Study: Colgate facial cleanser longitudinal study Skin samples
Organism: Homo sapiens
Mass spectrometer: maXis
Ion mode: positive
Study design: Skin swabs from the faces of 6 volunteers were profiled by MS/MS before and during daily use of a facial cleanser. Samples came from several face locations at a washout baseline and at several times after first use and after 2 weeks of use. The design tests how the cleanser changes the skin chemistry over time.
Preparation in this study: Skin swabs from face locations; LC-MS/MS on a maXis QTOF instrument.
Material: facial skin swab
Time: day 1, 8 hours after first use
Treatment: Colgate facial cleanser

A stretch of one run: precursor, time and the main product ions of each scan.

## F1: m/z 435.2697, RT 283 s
435.2682	100
433.2182	11
105.0669	10
400.2496	10
250.2496	9
143.1140	8
209.0884	8
251.1467	8
250.1546	7
296.1272	7
111.1169	7
433.2540	7
123.1179	7
398.1624	7
125.0600	7
213.1119	6
221.1548	6
209.1172	6

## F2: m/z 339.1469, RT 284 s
198.9912	100
180.9737	22
97.0992	18
207.1072	16
125.1325	15
99.0470	15
177.1246	14
194.0925	14
275.1918	14
222.0486	14
134.9720	13
97.0646	13
285.2211	13
337.2350	13
149.0660	13
227.1649	13
196.0967	13
156.1095	12

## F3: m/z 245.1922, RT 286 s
245.1904	100
111.1163	18
228.1359	8
97.1046	7
161.1355	5
171.1059	5
176.0843	5
124.0794	5

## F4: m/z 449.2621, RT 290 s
449.2579	100
431.2540	24
95.0885	9
447.2360	9
121.0372	8
447.2688	7
299.1216	6
205.1358	5
99.0798	5
110.0674	5
231.1828	4
93.0702	4
121.0980	4
190.0943	4
283.0797	4
119.0840	4
429.1569	4
429.2476	4

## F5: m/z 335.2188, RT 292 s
335.2181	100
333.2100	8
317.2119	4
273.1788	3
333.1570	2
191.1409	2
167.0676	2
319.1805	2
299.2151	2
149.0609	2
234.2265	2
244.1581	2
283.1113	2
112.0465	2
108.0878	2
223.1592	2
149.1375	2
170.1119	1

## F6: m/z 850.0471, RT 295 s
808.0057	100
850.0438	36
808.9973	17
675.9845	16
248.9199	6
563.9691	6
695.9805	6
583.9853	5
228.9126	5
387.2223	4
151.0824	4
107.0894	4
226.1107	3
330.1640	3
352.2224	3
411.9371	3
433.2295	3
233.1448	3

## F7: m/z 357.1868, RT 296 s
357.1905	100
254.2469	52
341.2498	10
337.2329	9
355.1492	9
255.2497	9
117.0525	9
293.1899	8
341.2187	8
161.0946	8
323.2183	8
291.2129	8
271.1737	8
215.0799	8
147.0809	8
137.0657	7
197.1173	7
163.0797	7

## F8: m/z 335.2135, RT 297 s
95.0842	100
159.1117	75
333.1844	71
219.1342	64
262.2572	63
319.2054	63
93.0679	62
277.2082	61
291.1884	57
201.1553	56
223.0845	51
237.2209	51
243.2603	51
333.2125	50
229.0600	49
105.0693	45
281.1850	45
286.2759	44

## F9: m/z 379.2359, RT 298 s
171.1371	100
361.2721	27
377.2319	14
223.1662	13
214.1353	11
207.1243	10
172.1424	10
219.1710	10
259.1819	9
219.9899	9
221.1246	9
364.2195	9
219.0582	9
223.1282	9
377.3133	8
288.2012	8
199.0960	8
193.1207	8

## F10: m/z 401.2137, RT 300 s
185.0772	100
131.0907	96
243.1522	96
115.0729	95
109.1101	93
193.1303	92
377.1488	92
370.2296	91
145.0502	89
211.1350	89
379.4112	89
178.1233	88
191.1098	88
157.0987	86
169.0880	84
269.2139	75
295.1396	74
384.3290	74

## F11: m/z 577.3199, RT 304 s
577.3170	100
300.1750	17
299.1665	16
165.0910	14
519.3157	12
95.0486	9
575.3256	7
261.0986	7
159.1165	7
520.3206	7
104.9604	7
383.2647	6
293.2142	6
456.3112	6
301.2128	6
522.3548	6
133.0864	5
191.1113	5

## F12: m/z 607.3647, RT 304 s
607.3713	100
589.3821	36
337.0976	31
169.0893	31
209.1503	30
357.2099	29
305.2183	29
333.2082	28
439.2638	28
153.1022	27
587.3032	27
605.3209	27
470.2712	26
163.1077	25
309.2022	25
171.1290	24
249.1048	24
605.2996	24

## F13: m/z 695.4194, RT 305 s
695.4207	100
277.2075	8
99.0445	7
387.2497	7
341.1640	7
135.0795	7
249.1651	6
319.2067	6
233.1107	6
203.1138	6
253.1581	6
296.1845	5
247.1451	5
197.1264	5
218.1594	5
152.0864	5
208.1070	5
335.2186	5

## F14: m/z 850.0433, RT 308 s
807.9991	100
850.0483	37
675.9845	14
809.0020	13
563.9659	7
236.9606	7
171.1334	6
451.9492	5
543.9634	5
247.0160	4
655.9771	4
810.0175	4
175.9848	4
227.9296	4
411.9400	4
564.9738	4
181.9607	3
293.1736	3

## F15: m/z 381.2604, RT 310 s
381.2573	100
285.2273	10
363.2550	8
122.0223	7
345.2396	6
239.0890	6
119.0845	6
149.0983	6
151.1098	6
183.1020	5
209.1054	5
235.1352	5
245.1418	5
297.2245	5
145.1008	5
193.1622	5
289.2237	5
299.2048	5

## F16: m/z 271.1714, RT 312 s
271.1729	100
253.1598	11
189.1629	7
253.2129	6
149.0997	5
111.0848	4
254.2520	4
99.0794	4
236.2098	3
213.1290	3
145.1028	3
107.0873	3
236.1245	3
135.1179	3
213.1441	3
181.1572	2
123.0739	2
235.1999	2

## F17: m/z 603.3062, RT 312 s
225.0069	100
603.3022	74
229.2106	60
423.3297	59
273.2428	54
271.1711	38
463.1499	37
303.1996	31
357.0813	30
145.0498	30
313.0580	29
185.1868	25
379.3019	23
206.9980	21
177.1149	18
143.0341	18
133.0834	16
239.1528	13

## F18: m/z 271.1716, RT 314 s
271.1745	100
269.2651	98
253.1587	22
177.1301	14
226.1882	14
99.0749	12
95.0480	12
212.2208	12
213.1889	12
252.1992	11
189.1639	11
230.2232	11
137.0948	10
234.2236	10
225.1421	10
226.1409	10
240.2238	8
260.0688	8

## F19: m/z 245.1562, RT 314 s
245.1563	100
217.1649	14
125.1003	10
179.1326	9
226.1610	8
119.0617	6
226.1916	5
229.1279	5
135.0773	4
161.1267	4
227.1405	4
121.0976	1

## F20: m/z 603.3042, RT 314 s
603.3044	100
423.3314	63
225.0060	58
463.1489	47
177.1086	38
601.3655	38
283.1793	32
186.1700	30
268.2628	30
371.3195	29
125.1336	28
313.0587	27
143.0355	27
229.2103	25
379.2991	24
274.2437	23
145.0505	22
251.0274	22

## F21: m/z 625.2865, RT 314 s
527.3178	100
622.0311	86
625.2891	79
445.3148	52
623.0284	40
623.3687	25
545.3445	25
369.1833	22
451.2255	22
528.3251	22
173.1343	19
540.0330	18
323.1061	17
209.1488	17
365.1772	17
540.0074	17
334.9296	15
147.0851	15

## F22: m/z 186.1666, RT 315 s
128.1063	100
186.1637	91
182.1520	29
114.0885	27
168.1331	26
142.1206	19
170.1526	16
155.1031	16
156.1488	16
184.1700	7

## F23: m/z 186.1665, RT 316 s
128.1061	100
83.0903	43
114.0911	39
167.1162	36
116.1083	27
173.1172	23
140.1045	23
100.0826	21
102.0960	20
161.1280	19
177.1613	18
184.1673	18
156.1304	15
182.1497	9

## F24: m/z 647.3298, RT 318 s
225.0067	100
647.3234	61
467.3610	55
357.0840	30
229.2186	30
507.1725	28
206.9981	27
335.2201	26
145.0501	26
468.3603	23
185.1923	19
327.1985	17
313.0586	17
423.3273	16
177.1107	14
508.1686	14
133.0900	14
273.2473	13

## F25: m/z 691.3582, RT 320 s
691.3583	100
225.0052	61
357.0841	48
229.2149	42
273.2404	40
511.3839	39
206.9984	35
143.0355	35
401.1130	28
353.2076	23
133.0819	20
177.1148	19
274.2446	17
185.1903	16
551.2001	15
179.0023	15
243.1795	14
371.2282	14

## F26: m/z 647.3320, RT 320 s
305.2166	100
385.1673	60
221.1195	52
235.1317	51
283.2264	48
111.1151	46
249.1494	40
207.1046	33
306.2173	27
189.1254	26
125.1277	25
467.3548	24
629.3466	20
263.1664	18
227.1234	18
179.0734	17
273.2418	17
275.1716	17

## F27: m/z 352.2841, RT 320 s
352.2852	100
178.0940	9
104.0698	8
155.1858	7
161.0986	6
203.1489	6
224.1269	5
100.1148	5
242.1799	5
235.1335	5
159.1212	5
97.0648	5
206.0984	5
333.2412	5
123.0864	5
121.1002	5
111.1158	4
265.1370	4

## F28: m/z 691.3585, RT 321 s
225.0031	100
691.3525	87
357.0816	66
511.3799	66
551.2031	65
467.3637	51
283.2271	47
143.0331	47
177.1088	37
381.2242	36
293.1988	35
273.2400	34
295.1631	33
125.1000	33
371.2263	33
313.0618	31
353.2041	30
365.2267	30

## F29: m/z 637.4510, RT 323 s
319.2294	100
301.2190	85
320.2334	18
302.2213	16
321.2301	4
303.2181	3
273.2206	2
318.3006	1
201.1254	1

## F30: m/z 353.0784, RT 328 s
353.0821	100
261.2228	32
151.1117	29
237.1509	29
337.2289	27
185.1254	25
99.0483	24
318.2159	23
204.1535	22
236.1685	22
312.2701	21
139.1208	21
221.1064	21
147.1169	20
165.1362	19
273.1858	19
307.2274	19
210.1393	19

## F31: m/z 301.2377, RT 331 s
117.0538	100
301.2407	37
200.1274	17
145.0846	12
118.0588	11
283.2427	10
157.1205	8
235.1342	8
263.2309	8
299.2535	8
143.1108	8
288.8339	7
255.2516	7
142.1187	7
219.1446	7
224.1667	7
299.2059	7
172.1382	7

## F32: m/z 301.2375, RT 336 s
282.2753	100
301.2355	50
117.0545	25
226.2157	8
252.2673	7
264.2644	6
273.1944	6
283.2863	6
165.1107	5
219.1739	5
299.2510	5
265.2635	4
225.1870	4
123.1122	4
253.1766	4
253.2737	3
225.1597	3
271.1688	3

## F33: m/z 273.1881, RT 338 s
273.1861	100
165.1619	84
183.1755	60
257.2071	59
109.1000	26
181.1649	23
239.2076	22
237.2137	21
109.0640	19
97.1017	18
201.1867	17
152.1514	16
156.1085	16
215.1382	14
143.0871	12
255.2193	11
257.0053	11
95.0826	9

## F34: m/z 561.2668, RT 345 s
481.3721	100
561.2672	47
482.3760	25
327.2026	11
177.1118	11
133.0853	10
243.2313	9
483.3802	5
89.0584	4
221.1343	4
287.2567	3
328.2017	3
283.1727	2
441.3194	2
437.3487	2
499.3785	1
279.1927	1
393.3132	1

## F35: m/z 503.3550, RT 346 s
503.3543	100
501.3120	4
485.2901	3
485.3111	3
93.0738	3
225.1630	3
151.1144	3
199.1486	3
208.0955	3
345.2675	3
488.2911	3
483.2953	2
125.0635	2
127.1133	2
209.1616	2
295.2214	2
237.1270	2
281.2206	2

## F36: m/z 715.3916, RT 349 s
635.4373	100
636.4376	33
443.2029	23
637.4386	9
341.2672	7
421.3433	7
421.2192	6
715.3879	4
167.1080	4
342.2684	4
699.4483	4
169.0820	4
395.2630	3
713.4227	3
291.2027	3
451.3211	3
273.2542	3
279.1258	3

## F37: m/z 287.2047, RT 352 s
287.2040	100
253.2146	31
164.0776	28
271.2336	26
140.1095	19
163.0697	19
206.2021	18
169.1047	16
109.1002	16
267.2118	16
182.1553	15
215.2020	15
97.0978	14
207.1285	14
177.1630	14
195.1755	14
95.0718	13
140.1487	13

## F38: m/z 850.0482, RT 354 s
807.9986	100
850.0421	41
675.9743	20
809.0048	16
299.9284	7
297.9293	5
184.0764	5
543.9569	4
153.0955	4
236.9586	4
563.9798	4
583.9799	4
183.1049	4
655.9854	4
834.5322	4
95.0473	4
141.0907	3
385.3062	3

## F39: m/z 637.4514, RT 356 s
319.2294	100
273.1883	56
320.2308	30
275.1874	13
341.2095	10
365.1415	8
274.1890	7
635.4257	7
321.2366	6
245.1898	5
367.2304	5
342.2060	5
95.0855	5
293.2103	5
327.2018	5
279.2335	4
337.2420	4
163.1469	4

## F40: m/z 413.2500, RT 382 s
413.2520	100
395.2776	3
241.2106	3
137.1276	3
103.0356	2
94.0330	2
177.0889	2
379.3103	2
396.3187	2
195.1078	2
261.1804	2
260.0907	2
207.2160	2
365.2418	2
183.1125	2
171.0815	2
309.1812	2
351.1701	2

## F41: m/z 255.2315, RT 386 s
255.2348	100
215.1976	94
223.2075	36
177.1656	32
191.1770	29
197.1931	28
97.0662	24
109.0997	23
129.0927	20
195.1705	20
167.1489	19
123.1145	18
204.1799	18
233.2084	17
112.1161	14
237.1898	14
211.1295	13
236.2034	13

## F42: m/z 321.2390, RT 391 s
321.2368	100
319.2226	17
277.2159	4
299.1270	3
275.1998	3
139.0758	2
217.1451	2
96.0875	2
211.2098	2
319.1401	2
109.0276	2
119.0870	2
97.0994	2
304.2404	2
204.1750	2
274.1931	2
276.1964	2
89.0599	1

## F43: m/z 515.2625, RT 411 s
515.2620	100
435.3665	44
513.3578	19
436.3702	14
239.1481	13
133.0862	7
437.3770	5
395.3125	3
177.1144	3
87.0439	2
347.2527	2
457.3240	2
499.3519	2
205.1930	2
197.2250	2
89.0619	2
196.0982	2
290.1786	2

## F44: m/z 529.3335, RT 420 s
529.3334	100
487.2942	8
319.1408	7
375.1708	5
319.1114	4
509.3904	3
263.0478	3
472.3298	3
527.4214	3
239.1233	3
527.3380	3
191.1020	2
526.4335	2
471.3303	2
167.1064	2
376.1725	2
191.1806	2
241.1908	2

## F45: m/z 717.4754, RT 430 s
717.4761	100
463.2514	2
715.4857	1
715.4362	1
714.5283	1
281.2463	1
713.5311	1

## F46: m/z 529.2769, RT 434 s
529.2759	100
485.2503	9
449.3829	4
486.2584	4
409.3235	3
287.1505	2
321.2387	2
343.2616	2
383.3085	2
313.1991	2
95.0869	2
450.3801	1
511.3723	1
267.1926	1
280.1959	1
178.1282	1
167.1031	1
469.3601	1

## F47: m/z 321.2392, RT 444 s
321.2381	100
277.2166	10
121.1041	6
175.1504	6
301.2122	5
193.1524	5
165.1607	5
263.2400	5
125.1402	5
189.1619	5
197.1611	5
163.1512	4
135.1205	4
165.1319	4
275.1936	4
109.1039	4
281.2452	4
305.2555	4

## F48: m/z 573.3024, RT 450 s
573.3038	100
493.4093	58
494.4126	14
283.1748	8
133.0865	7
177.1114	4
299.2937	3
571.3815	3
453.3578	2
495.4167	2
215.1236	2
493.3544	2
343.3246	2
511.4200	2
512.4204	2
311.3023	1
570.4469	1
449.3830	1

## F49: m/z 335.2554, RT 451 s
335.2538	100
161.1366	2
95.0855	2
319.1603	2
97.1005	2
149.0220	2
93.0676	2
149.0954	2
246.2266	2
291.2025	1
179.1363	1
165.1202	1
239.1617	1
333.2347	1
316.2644	1
333.2095	1
319.2655	1
333.2702	1

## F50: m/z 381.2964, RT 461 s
381.2915	100
379.2809	27
205.1538	18
207.2112	18
379.2460	15
379.3222	14
98.9800	14
151.1163	13
379.1700	13
137.1341	12
165.1342	12
325.1818	12
335.2985	10
127.0762	8
265.2450	6
272.8547	6
365.3971	4
141.0908	3

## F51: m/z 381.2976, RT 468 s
381.2958	100
379.2904	28
97.0668	17
365.3046	15
121.1025	8
340.1891	7
221.1859	7
172.9926	7
319.3265	6
361.3267	6
219.0379	6
233.1179	6
247.1912	6
181.0317	5
338.3414	5
154.9873	5
291.2635	5
170.9951	5

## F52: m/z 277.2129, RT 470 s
277.2135	100
99.0822	11
99.0481	9
219.1797	6
127.0714	6
95.0809	4

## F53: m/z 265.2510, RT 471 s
247.2409	100
207.0936	92
209.0846	55
248.2429	42
250.2548	18

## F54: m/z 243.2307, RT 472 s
243.2287	100
215.1997	26
216.2018	9
143.0637	7
233.2079	5
85.0992	5
179.1139	4
179.1767	2
217.2148	1

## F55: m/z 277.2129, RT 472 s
277.2138	100
233.1348	10
259.2413	8
165.1252	8
167.0832	8
121.1058	7
149.0270	6
259.1296	3

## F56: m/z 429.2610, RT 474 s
429.2604	100
413.3490	11
427.2999	5
427.3319	4
395.3681	2
218.0582	2
351.3454	2
209.1126	2
427.2129	2
414.3571	2
103.0403	2
217.1184	2
123.0432	2
410.4431	2
201.1087	2
211.2048	2
124.0880	2
113.0716	1

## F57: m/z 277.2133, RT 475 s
277.2157	100
233.1316	50
215.1827	46
165.0933	25
242.1955	19
157.1017	17
156.9676	13
158.0731	13

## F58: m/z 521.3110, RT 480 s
441.3545	100
442.3583	21
519.3632	12
243.2332	8
278.1868	4
217.1919	4
143.0708	4
272.1876	4
211.0936	3
414.3379	3
165.1302	3
123.0436	3
197.0990	3
235.2012	3
459.3779	3
166.0827	3
215.2038	3
235.2139	3

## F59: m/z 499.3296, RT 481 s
419.3713	100
195.1222	47
420.3783	37
497.3467	35
81.0733	16
137.0576	14
121.1030	13
443.4761	13
95.0869	13
135.0915	13
281.2465	13
258.0823	11
393.1834	11
100.0739	11
209.0748	11
251.2075	11
355.2605	11
113.0561	10

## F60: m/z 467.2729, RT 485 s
465.3571	100
465.2897	38
451.3682	32
465.2476	29
99.0464	29
147.1168	27
187.0547	23
307.1907	23
452.3621	22
414.3438	21
175.1565	20
197.1174	20
163.0702	19
235.2211	18
283.1730	18
215.1724	17
183.1357	16
183.1723	16

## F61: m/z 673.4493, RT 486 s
673.4504	100
615.4423	22
671.4388	11
407.1852	4
349.1911	3
223.1135	3
205.1053	3
671.5428	3
367.3056	3
506.3044	3
398.2046	3
408.2049	3
433.3362	3
247.0589	2
616.4660	2
81.0321	2
297.1526	2
216.1854	2

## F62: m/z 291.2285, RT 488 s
291.2307	100
119.0848	8
275.1322	6
86.0956	6
273.1134	6
242.2374	6
273.2317	5
274.1900	5
229.0984	5
166.0949	5

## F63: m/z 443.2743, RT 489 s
443.2771	100
441.3753	29
441.2118	3
164.0912	2
311.1466	2
141.0924	2
178.1671	2
425.3790	2
165.1563	2
174.1410	2
205.1245	2
181.0837	2
177.1664	2
263.2256	2
385.2150	2
121.1044	1
205.1566	1
221.2010	1

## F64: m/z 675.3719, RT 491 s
675.3712	100
555.4215	7
673.4594	3
556.4256	2
117.0901	2
175.1353	2
239.0860	1
595.4744	1
265.1017	1
595.4026	1
417.2370	1
283.1095	1
672.9194	1
595.4336	1
672.4263	1
463.3526	1

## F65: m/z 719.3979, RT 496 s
719.3959	100
717.5179	9
599.4543	8
375.2833	5
639.5016	5
115.0787	4
196.1345	4
269.1488	4
716.6183	4
123.1160	4
407.2448	4
89.0631	4
337.1062	3
217.2024	3
133.0972	3
334.2680	3
536.4023	3
717.4758	3

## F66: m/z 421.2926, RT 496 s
255.2319	100
256.2355	62
149.0564	51
241.2220	42
387.3318	38
163.0737	32
405.3317	31
257.1927	30
315.1920	26
191.0646	25
377.3210	24
125.0954	24
419.3025	22
121.1002	21
177.0933	20
233.2179	20
203.0455	19
125.0592	18

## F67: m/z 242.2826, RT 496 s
242.2831	100
242.1321	7
241.1010	6
242.2481	6
241.2176	3
241.1494	3

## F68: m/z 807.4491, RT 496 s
807.4498	100
687.4910	7
805.5684	5
706.5066	4
171.1403	3
727.5504	3
688.4830	3
689.4996	3
428.3485	2
342.2099	2
444.2751	2
197.1371	2
337.1106	2
341.1490	2
805.6152	2
189.0812	2
193.0862	2
231.1730	2

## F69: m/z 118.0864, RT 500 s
118.0877	100
100.1166	16

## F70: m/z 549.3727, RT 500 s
549.3752	100
547.3990	65
293.1834	22
93.0713	20
125.1294	20
209.0808	17
186.1630	17
212.1514	16
547.3501	15
274.1523	15
547.4724	15
253.2326	15
339.1955	14
282.2739	14
178.1284	13
334.2560	13
531.5280	12
178.0888	12

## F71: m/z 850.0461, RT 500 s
807.9948	100
850.0450	48
675.9838	27
809.0036	24
847.5754	21
810.0053	19
253.1916	10
441.9875	10
543.9516	9
451.9476	9
507.4452	9
245.9330	8
846.5937	8
301.1837	8
829.6567	7
351.3266	7
227.1226	7
480.0291	7

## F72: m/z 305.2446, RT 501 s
305.2416	100
109.0588	11
303.1531	10
249.1118	8
213.2446	8
260.2093	7
170.0991	6
261.2155	2

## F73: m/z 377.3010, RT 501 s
377.3027	100
278.0072	15
95.0502	13
236.9945	12
97.0656	12
337.1069	11
219.1429	11
277.1381	10
318.2535	9
275.1567	8
319.1385	7
360.1716	7
181.1195	6
357.2890	6
149.0466	6
338.1778	3
179.0124	3
219.9981	3

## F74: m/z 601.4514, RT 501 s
273.1875	100
583.4424	43
311.2537	33
274.1944	26
599.4183	22
584.4339	20
347.2194	19
275.1968	15
287.2045	15
245.1946	13
246.2009	10
585.4371	9
582.5087	9
312.2570	9
237.1723	8
583.5022	7
348.2283	7
205.0937	6
